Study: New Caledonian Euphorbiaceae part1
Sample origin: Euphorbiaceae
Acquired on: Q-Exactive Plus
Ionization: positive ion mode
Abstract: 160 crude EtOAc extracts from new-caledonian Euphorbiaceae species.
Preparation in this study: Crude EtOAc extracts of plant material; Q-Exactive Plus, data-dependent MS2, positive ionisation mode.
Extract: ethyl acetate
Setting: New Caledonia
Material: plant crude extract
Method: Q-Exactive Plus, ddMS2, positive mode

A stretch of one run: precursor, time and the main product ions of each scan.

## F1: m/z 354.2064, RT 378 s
strong (>30%): 230.0807 266.1170 354.2057
medium (5-30%): 294.1484 238.0858 226.0859 272.1274 240.1016 200.0701 199.0624 241.1094 323.1877 284.1272 267.1229 308.1636 244.0968 123.1166 231.0841

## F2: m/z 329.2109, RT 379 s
strong (>30%): 199.1112 187.1114 185.0957 227.1061 213.1270
medium (5-30%): 211.1111 159.0804 115.0754 173.0958 255.1375 255.1738 241.1218 69.0704 297.1849 329.2104 201.1270 55.0549 147.0798

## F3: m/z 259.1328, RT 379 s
strong (>30%): 185.0959 199.1115
medium (5-30%): 227.1064 171.0802 184.0882 186.0994 200.1150
weak (<5%): 199.0751 158.0724 181.1012 209.0957 171.1166 63.9368 228.1094 170.0722 143.0855 145.0647 157.1007

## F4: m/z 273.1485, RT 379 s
strong (>30%): 199.1116 197.0960
medium (5-30%): 185.0960 213.1272 241.1221 223.1116 273.1482 200.1150
weak (<5%): 198.0997 171.0804 63.9323 159.0804 184.0884 195.0803 169.1013 205.1009 195.1171 213.0914

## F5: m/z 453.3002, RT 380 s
strong (>30%): 151.0752
medium (5-30%): 215.1792 152.0786 261.1846 175.1116 216.1827
weak (<5%): 199.1478 269.2262 165.0909 95.0859 109.1014 173.0962 262.1880 145.1011 119.0856 193.1220 147.1167 173.1326

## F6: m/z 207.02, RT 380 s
strong (>30%): 115.9641
medium (5-30%): 133.9745 151.0751 179.0701
weak (<5%): 192.0414 116.9726 184.0011 191.0332 142.9748 156.9901 165.9907 148.0515 136.0515 93.0701 147.1170 163.0385

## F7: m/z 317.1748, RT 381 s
strong (>30%): 147.0801 175.0752 173.0594 317.1742 187.0749 161.0596
medium (5-30%): 201.0909 230.1298 159.0803 285.1482 97.1015 189.0910 243.1012 215.1066 55.0549 275.1272 243.1383 81.0704

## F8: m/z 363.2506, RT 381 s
strong (>30%): 363.2505
medium (5-30%): 57.0704 81.0702 95.0859 121.1012 85.1012 71.0860 195.1000 93.0699 191.1764 316.3715 147.1161 83.0860 125.9937 298.0464 359.8666 295.7521 222.7906

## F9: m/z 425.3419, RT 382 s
strong (>30%): 105.0701 175.1480 119.0856 95.0859 189.1637 191.1793 109.1014 135.1167 107.0858 121.1013 81.0703 177.1637
medium (5-30%): 149.1322 133.1011 147.1165 215.1792 63.9393 161.1325

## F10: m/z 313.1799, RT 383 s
strong (>30%): 177.0907 201.0907 189.0908 229.1220 215.1065 107.0857
medium (5-30%): 313.1799 163.0752 203.1062 95.0858 121.1012 69.0704 217.1216 175.0754 145.1010 97.0650 161.0958 109.1012

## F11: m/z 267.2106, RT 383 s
strong (>30%): 211.1478 267.2102 183.1165 197.1322 145.1010 171.1165 169.1009 225.1634 185.1322
medium (5-30%): 119.0855 157.1010 109.1013 159.1167 69.0704 95.0858 83.0860 91.0579 131.0854

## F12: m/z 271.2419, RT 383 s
strong (>30%): 271.2414 147.1167 95.0858 215.1791 109.1014 133.1011 149.1324 81.0703 137.1323 105.0700 119.0855 201.1637 161.1322 107.0856 121.1013 175.1478
medium (5-30%): 123.1169 163.1480

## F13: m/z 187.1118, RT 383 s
strong (>30%): 187.1115 159.0802 172.0880
medium (5-30%): 158.0725 159.1165 131.0854 119.9752 169.1009 88.0219 145.0646
weak (<5%): 145.1010 118.9672 141.0697 79.0546 117.0700 117.9596 55.9351 105.9350

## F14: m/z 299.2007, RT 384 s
strong (>30%): 147.0804 213.1270 211.1114 239.1427 197.0959 173.0959 149.0596 123.0805 81.0703
medium (5-30%): 299.1994 159.0804 187.1118 199.1115 201.1275 257.1533 281.1896 121.0649 161.0959

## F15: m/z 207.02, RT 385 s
strong (>30%): 115.9642
medium (5-30%): 133.9746 151.0753 179.0702
weak (<5%): 192.0412 184.0019 116.9728 142.9749 156.9906 165.9905 147.1167 148.0517 191.0340 98.9613

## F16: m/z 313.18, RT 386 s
strong (>30%): 177.0909 313.1787 229.1221 201.0907 189.0910 107.0856 215.1068 227.1064 218.8680 95.0859 57.0705 69.0704 71.0860 213.1275 203.1061 163.0753 161.0957 109.1013

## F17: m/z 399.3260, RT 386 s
strong (>30%): 95.0859 135.1168 191.1792 109.1014 121.1013 149.1324 81.0704 107.0858 147.1169
medium (5-30%): 133.1011 177.1274 123.1168 203.1792 119.0857 161.1324 93.0701 195.1379 101.0601

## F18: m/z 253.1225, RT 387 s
strong (>30%): 253.1221
medium (5-30%): 235.1116 220.0879 211.1117 238.0987
weak (<5%): 207.1169 236.1151 193.1010 192.0929 155.9747 95.0860 81.0702 209.0957 225.1267

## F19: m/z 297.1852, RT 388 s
strong (>30%): 297.1845 227.1061 147.0803 69.0704 211.1114 213.1273 109.1013 95.0857 121.1013 241.1217 215.1062 81.0703
medium (5-30%): 199.1116 255.1371 83.0861 163.0753 57.0705 213.0905

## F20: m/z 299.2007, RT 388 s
strong (>30%): 147.0802 299.1994 239.1426 213.1272 211.1114 123.0804 81.0703 64.0066 159.0801 197.0958 173.0958 257.1526
medium (5-30%): 187.1114 95.0858 281.1891 199.1117 201.1268 225.1266

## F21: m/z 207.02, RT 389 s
strong (>30%): 115.9642
medium (5-30%): 133.9746 151.0751 179.0700
weak (<5%): 184.0014 133.1009 116.9729 192.0417 142.9748 156.9905 148.0512 95.0858 119.0857 165.9905 81.0704 93.0703 136.0514 107.0858

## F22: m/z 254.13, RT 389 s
strong (>30%): 235.1114 220.0879 211.1115 238.0982 207.1166 236.1149
medium (5-30%): 192.0936 239.1018 193.1001 221.0915 212.1151 208.1199 64.0094 209.0953
weak (<5%): 217.1015 57.0705 81.0703 225.1268

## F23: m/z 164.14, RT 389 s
strong (>30%): 164.1431 113.9638
medium (5-30%): 72.9376 131.9741 90.9480
weak (<5%): 107.0856 133.9535 115.9429 93.0701 99.9483 71.9299 121.1013 135.1039 154.9893 95.0859 140.9840 108.9585 119.0853

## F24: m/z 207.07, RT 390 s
strong (>30%): 115.9641
medium (5-30%): 133.9745 151.0751 179.0699
weak (<5%): 116.9726 133.1011 192.0413 184.0016 142.9747 156.9904 95.0856 165.9911 191.0341 148.0515 102.9565 161.1322 119.0856 136.0519

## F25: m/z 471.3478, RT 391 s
strong (>30%): 95.0858 119.0856 109.1013 189.1635 135.1166 121.1013 147.1163 133.1012 107.0857 175.1480 81.0703 149.1325 191.1789 69.0704 187.1475 93.0701 203.1798 123.1167

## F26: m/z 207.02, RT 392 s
strong (>30%): 115.9642
medium (5-30%): 133.9746 151.0753 179.0701
weak (<5%): 184.0016 116.9731 192.0412 142.9750 165.9906 156.9903 148.0517 136.0520 74.9379 102.9563 81.0702

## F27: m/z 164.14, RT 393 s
strong (>30%): 164.1432 113.9638
medium (5-30%): 131.9742 72.9376 90.9481
weak (<5%): 107.0857 99.9483 140.9840 81.0703 133.9534 93.0703 100.0246 135.1039 115.9429 109.0649 55.9351 154.9897 121.1011

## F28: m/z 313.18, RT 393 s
strong (>30%): 215.1061 189.0907 57.0705 97.0650 71.0860 147.0802 313.1788 201.0905 227.1064 69.0703 161.0958
medium (5-30%): 95.0858 85.1013 57.0341 83.0859 109.1013 218.8677 295.1688

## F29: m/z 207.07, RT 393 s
strong (>30%): 115.9641
medium (5-30%): 133.9745 151.0751 179.0701
weak (<5%): 192.0413 184.0012 116.9729 142.9748 156.9903 148.0515 165.9908 191.0337 74.9380 138.9798

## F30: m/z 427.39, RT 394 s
strong (>30%): 324.3258
medium (5-30%): 95.0859 325.3300 109.1014 81.0704 121.1014 107.0856 135.1167 69.0703 147.1167 149.1322 133.1012 119.0856
weak (<5%): 83.0857 123.1168 97.1013 93.0701 161.1323

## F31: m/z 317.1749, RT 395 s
strong (>30%): 147.0803 175.0753 173.0596 317.1745 187.0752 161.0596
medium (5-30%): 215.1066 201.0907 55.0549 230.1297 159.0802 97.1017 189.0909 243.1017 285.1482 64.0434 243.1375 275.1270

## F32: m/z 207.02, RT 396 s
strong (>30%): 115.9642
medium (5-30%): 133.9746 179.0700 151.0751
weak (<5%): 116.9728 192.0414 184.0012 156.9906 142.9749 165.9908 148.0516 163.0387 191.0332 102.9565

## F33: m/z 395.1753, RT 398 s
strong (>30%): 98.0968 311.1169
medium (5-30%): 182.1539
weak (<5%): 57.0706 95.0859 312.1192 395.1726 81.0701 69.0704 96.0811 294.0916 99.1000 109.1015 85.0653 67.0547 159.1169 145.1010 107.0856

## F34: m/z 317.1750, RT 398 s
strong (>30%): 147.0804 175.0754 173.0597 317.1748 187.0753
medium (5-30%): 161.0596 201.0909 230.1303 215.1066 159.0804 189.0910 55.0549 97.1016 243.1015 173.0962 64.0474 243.1376 285.1484

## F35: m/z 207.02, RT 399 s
strong (>30%): 115.9643
medium (5-30%): 133.9746 151.0753 179.0705
weak (<5%): 184.0017 116.9719 192.0419 142.9752 156.9907 165.9909 191.0341 148.0518 136.0519 74.9380

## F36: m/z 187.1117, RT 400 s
strong (>30%): 187.1116 159.0803 172.0880
medium (5-30%): 158.0725 159.1166 131.0855 119.9752 118.9674 145.0647 88.0219 169.1007
weak (<5%): 116.9518 145.1009 79.0547 141.0698 117.9598 173.0923 146.0732

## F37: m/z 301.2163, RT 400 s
strong (>30%): 147.0803 199.1114 95.0859 301.2118
medium (5-30%): 187.1116 109.1014 119.0855 121.1012 149.0959 123.1167 133.1013 173.0961 81.0702 107.0857 159.0802 147.1166 185.0959 105.0701

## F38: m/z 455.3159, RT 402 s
strong (>30%): 151.0752 189.1635 219.1377
medium (5-30%): 187.1479 95.0859 121.1013 175.1479 119.0857 109.1014 177.1274 163.1116 177.1634 107.0857 163.1481 133.1012 201.1635 173.1322 147.1169

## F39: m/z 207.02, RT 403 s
strong (>30%): 115.9643
medium (5-30%): 133.9746 179.0702 151.0754
weak (<5%): 135.1168 184.0015 189.1637 116.9728 192.0414 142.9752 133.1016 107.0856 156.9906 165.9911 102.9567 147.1165 95.0859 119.0857

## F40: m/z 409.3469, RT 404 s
strong (>30%): 163.1478 95.0858 149.1324 81.0703 175.1480 121.1012 109.1014 135.1168 255.2106 107.0856 147.1167 409.3469 189.1637 187.1481 119.0856 215.1792 203.1797 133.1010

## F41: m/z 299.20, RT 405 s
strong (>30%): 147.0804 239.1431 123.0806 213.1273 211.1117
medium (5-30%): 197.0958 173.0962 257.1536 63.9655 159.0804 81.0705 299.2003 187.1121 281.1913 121.0649 201.1273 199.1120 161.0957

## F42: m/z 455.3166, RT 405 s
strong (>30%): 151.0754 95.0859 189.1637
medium (5-30%): 121.1012 119.0858 175.1480 219.1381 187.1482 109.1014 107.0858 177.1273 163.1115 177.1637 173.1327 133.1012 203.1432 203.1790 191.1796

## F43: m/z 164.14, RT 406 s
strong (>30%): 164.1433 113.9639
medium (5-30%): 72.9377 131.9742 90.9481
weak (<5%): 107.0860 99.9485 135.1040 115.9431 81.0704 133.9534 93.0704 121.1012 154.9900 89.9402 114.9656 95.0860 71.9299

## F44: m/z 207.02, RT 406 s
strong (>30%): 115.9643
medium (5-30%): 133.9747 151.0753
weak (<5%): 179.0703 116.9728 184.0016 192.0413 142.9749 165.9902 156.9907 147.1169 191.0338 74.9381

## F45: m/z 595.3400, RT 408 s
strong (>30%): 529.2822 511.2715 531.2977 495.2400
medium (5-30%): 496.2470 480.2164 530.2857 512.2744 532.3005 513.2519 494.2324 571.3264
weak (<5%): 497.2506 481.2153 116.9719 303.0892 147.0804 309.0996

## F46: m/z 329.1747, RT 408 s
strong (>30%): 283.1691 224.1195 241.1217 293.1533 329.1745 265.1588 311.1641 93.0370 75.0266 269.1537
medium (5-30%): 240.1132 199.1117 239.1071 227.1067 223.1116 121.1015 284.1729 107.0857

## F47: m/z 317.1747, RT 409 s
strong (>30%): 147.0804 175.0753 173.0597 317.1745 187.0753 161.0595
medium (5-30%): 215.1065 189.0907 97.1014 230.1298 201.0912 285.1481 55.0549 159.0807 243.1377 275.1269 243.1024 247.0968

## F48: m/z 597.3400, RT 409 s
strong (>30%): 531.2792 513.2673 530.2862 533.2946 497.2388 512.2750
medium (5-30%): 532.2958 496.2413 498.2423 482.2131 514.2650 199.1109 481.2215 529.2808 515.2493 534.3018 495.2361 511.2668

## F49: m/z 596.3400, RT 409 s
strong (>30%): 529.2823 511.2717 531.2923 530.2861 512.2750 495.2402 496.2457
medium (5-30%): 513.2659 480.2164 532.3014 497.2460 533.2949 481.2202 494.2336 482.2131 498.2422 514.2576
weak (<5%): 199.1120

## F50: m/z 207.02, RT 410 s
strong (>30%): 115.9643
medium (5-30%): 133.9747
weak (<5%): 151.0754 179.0702 184.0016 116.9718 156.9905 192.0416 165.9908 142.9753 74.9381 102.9567

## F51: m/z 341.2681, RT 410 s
strong (>30%): 341.2669 121.1013 135.1170 93.0705
medium (5-30%): 95.0857 81.0704 107.0858 109.1016 67.0549 57.0706 79.0549 69.0704 83.0862 277.2147 147.1167 133.1011 97.1016 149.1325

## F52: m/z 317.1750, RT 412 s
strong (>30%): 147.0803 175.0752 173.0596 317.1746 187.0751
medium (5-30%): 161.0595 215.1062 201.0909 189.0909 230.1297 55.0549 97.1015 159.0804 285.1483 275.1272 239.1428 243.1016 243.1382

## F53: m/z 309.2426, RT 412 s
strong (>30%): 67.0548 81.0704 151.1115 69.0705 93.0702 107.0858 95.0858 109.1014 81.0339 95.0496 79.0547 133.1013 55.0549
medium (5-30%): 121.1016 83.0862 123.1169 97.1015 161.1322

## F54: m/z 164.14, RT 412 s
strong (>30%): 164.1432 113.9639
medium (5-30%): 72.9376 131.9742 90.9481
weak (<5%): 107.0857 115.9432 99.9482 133.9536 154.9899 135.1039 71.9298 55.9351 121.1012 114.9663 89.9403 93.0703 81.0703

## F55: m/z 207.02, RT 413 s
strong (>30%): 115.9641
medium (5-30%): 133.9745 151.0752
weak (<5%): 179.0701 184.0013 116.9728 142.9746 156.9905 192.0418 165.9908 64.9041 138.9797 148.0516 84.9461

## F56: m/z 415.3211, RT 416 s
strong (>30%): 135.1168 177.1272 95.0859 195.1378 109.1014 133.1012 147.1167 107.0858 121.1013
medium (5-30%): 159.1169 201.1636 81.0703 149.1323 161.1323 119.0857 145.1012 189.1639 203.1794

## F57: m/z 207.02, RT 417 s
strong (>30%): 115.9643
medium (5-30%): 133.9747
weak (<5%): 151.0753 179.0703 116.9728 184.0016 156.9903 192.0417 142.9747 165.9916 102.9564 74.9380 191.0340 65.0155

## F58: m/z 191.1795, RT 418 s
strong (>30%): 191.1794 121.1014 95.0859 135.1168 107.0858 109.1015
medium (5-30%): 69.0705 93.0703 149.1325 83.0860 97.1016 81.0704 64.0068 123.1169 55.0549
weak (<5%): 122.1048 67.0549 57.0706

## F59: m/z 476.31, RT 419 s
strong (>30%): 177.0548 145.0286
medium (5-30%): 178.0582 146.0317
weak (<5%): 117.0338 63.8899 149.0601

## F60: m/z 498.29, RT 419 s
strong (>30%): 498.2849 109.1014 81.0705
medium (5-30%): 95.0858 183.1171 377.2143 145.0294 135.1162 321.2292 121.1011 89.0598 304.2213 177.0549 371.3980 314.1246 211.1137 165.1285 67.0549

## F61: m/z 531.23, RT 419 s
strong (>30%): 177.0551 145.0287
medium (5-30%): 189.0061 174.9905 185.0113 199.0269 203.0217 178.0586
weak (<5%): 170.9955 227.0219 169.0161 64.0863 157.0162 131.0006 181.0522 225.0418 183.0324 155.0004

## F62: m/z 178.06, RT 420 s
strong (>30%): 145.0288 117.0340
medium (5-30%): 149.0601 146.0321 89.0392 118.0373
weak (<5%): 178.0584 150.0634 135.0447 134.0366 163.0395

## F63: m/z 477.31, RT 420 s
strong (>30%): 177.0551 178.0584 145.0288
medium (5-30%): 146.0321 179.0602
weak (<5%): 117.0339 147.0337 118.0372 149.0601

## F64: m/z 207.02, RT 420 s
strong (>30%): 115.9646
medium (5-30%): 133.9750
weak (<5%): 151.0755 116.9732 179.0707 184.0022 142.9755 192.0425 165.9910 156.9907 135.1173 102.9571 148.0524 95.0863 189.1641 119.0859 107.0864 147.1169

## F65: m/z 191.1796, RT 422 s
strong (>30%): 191.1795 121.1014 95.0860 135.1169 107.0859 109.1015
medium (5-30%): 69.0705 93.0703 149.1324 81.0704 83.0861 97.1016 55.0549 123.1169 122.1045 96.0895 79.0546
weak (<5%): 136.1203

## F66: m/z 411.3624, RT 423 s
strong (>30%): 95.0859 163.1480 121.1012 107.0858 109.1013 149.1324 81.0703 189.1638 135.1167 203.1794
medium (5-30%): 161.1323 177.1637 93.0703 119.0857 63.8947 175.1481 133.1013 147.1164

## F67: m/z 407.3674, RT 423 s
strong (>30%): 95.0859 137.1323 81.0703 109.1013 123.1170 121.1013 135.1168 107.0857 407.3678 175.1479 161.1326 147.1166 163.1481 189.1637 149.1323 119.0858 215.1794
medium (5-30%): 133.1011

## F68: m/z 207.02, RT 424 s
strong (>30%): 115.9642
medium (5-30%): 133.9747
weak (<5%): 151.0751 179.0704 116.9727 184.0013 156.9905 165.9908 192.0414 142.9750 74.9380 138.9803

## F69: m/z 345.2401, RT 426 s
strong (>30%): 345.2397
medium (5-30%): 81.0703
weak (<5%): 114.0912 109.1012 296.1312 107.0861 71.9208 60.0645 165.0107

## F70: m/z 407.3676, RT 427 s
strong (>30%): 95.0859 137.1324 81.0704 109.1014 123.1170 135.1168 407.3676 121.1013 175.1480 189.1637 107.0858 161.1322 147.1168
medium (5-30%): 149.1323 215.1794 163.1482 133.1012 229.1951

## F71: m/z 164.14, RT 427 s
strong (>30%): 164.1433 113.9639
medium (5-30%): 72.9377 131.9742 90.9481
weak (<5%): 107.0858 115.9429 154.9901 99.9482 71.9299 135.1043 140.9844 133.9534 114.9655 135.0442 89.9404 55.9351 107.9508

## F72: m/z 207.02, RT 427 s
strong (>30%): 115.9642
medium (5-30%): 133.9746
weak (<5%): 151.0750 116.9728 184.0011 179.0701 156.9902 93.0701 147.1165 142.9748 165.9908 192.0411 74.9380

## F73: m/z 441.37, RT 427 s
strong (>30%): 109.1014 95.0858 135.1168 203.1794 121.1013 147.1167 133.1011 161.1324 119.0856 81.0703 123.1168 107.0858 189.1637 201.1636 149.1325 159.1166 105.0701
medium (5-30%): 145.1011

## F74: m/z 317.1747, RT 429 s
strong (>30%): 147.0803 175.0752 317.1747 173.0596 187.0753 161.0596
medium (5-30%): 201.0907 230.1301 97.1015 189.0911 55.0549 215.1066 285.1487 173.0960 159.0803 243.1011 275.1283 247.0972
